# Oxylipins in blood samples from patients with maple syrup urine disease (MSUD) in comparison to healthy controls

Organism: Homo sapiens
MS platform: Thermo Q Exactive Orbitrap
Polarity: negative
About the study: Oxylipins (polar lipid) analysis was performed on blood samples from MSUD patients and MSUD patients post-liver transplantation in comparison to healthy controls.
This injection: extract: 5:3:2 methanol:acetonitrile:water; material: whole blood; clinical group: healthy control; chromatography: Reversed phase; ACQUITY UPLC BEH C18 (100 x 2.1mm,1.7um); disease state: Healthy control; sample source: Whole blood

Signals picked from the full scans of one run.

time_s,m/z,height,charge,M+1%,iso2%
34,424.851,2.8e5,-,-,-
34,472.925,2.8e5,-,-,-
34,501.921,2.7e5,-,-,-
34,406.910,2.7e5,-,-,-
34,336.913,2.6e5,-,-,-
34,502.918,2.5e5,-,-,-
34,392.888,2.4e5,-,-,-
34,678.811,2.3e5,-,-,-
34,538.831,2.2e5,-,-,-
34,760.836,2.0e5,-,-,-
34,522.853,1.9e5,-,-,-
34,332.963,1.9e5,-,-,-
34,602.883,1.8e5,-,-,-
34,636.836,1.8e5,-,-,-
34,438.864,1.8e5,-,-,-
34,520.892,1.8e5,-,-,-
34,520.858,1.6e5,-,-,-
34,632.877,1.4e5,-,-,-
34,652.812,1.3e5,-,-,-
34,359.946,1.2e5,-,-,-
34,286.975,1.2e5,-,-,-
34,231.088,8.6e4,-,-,-
34,292.930,5.0e5,-,-,-
34,276.954,4.8e5,-,-,-
34,280.905,3.4e5,-,-,-
34,389.037,2.3e5,-,-,-
34,234.935,1.9e5,-,-,-
34,373.059,1.7e5,-,-,-
34,346.979,1.6e5,-,-,-
34,302.953,1.3e5,-,-,-
34,334.952,1.1e5,-,-,-
34,115.988,1.1e5,-,-,-
34,297.878,9.5e4,-,-,-
34,255.135,9.3e4,-,-,-
34,159.981,5.0e5,-,-,-
34,259.079,4.2e5,-,-,-
34,245.063,3.9e5,-,-,-
34,176.959,3.7e5,-,-,-
34,556.891,3.7e5,-,-,-
34,426.932,2.9e5,-,-,-
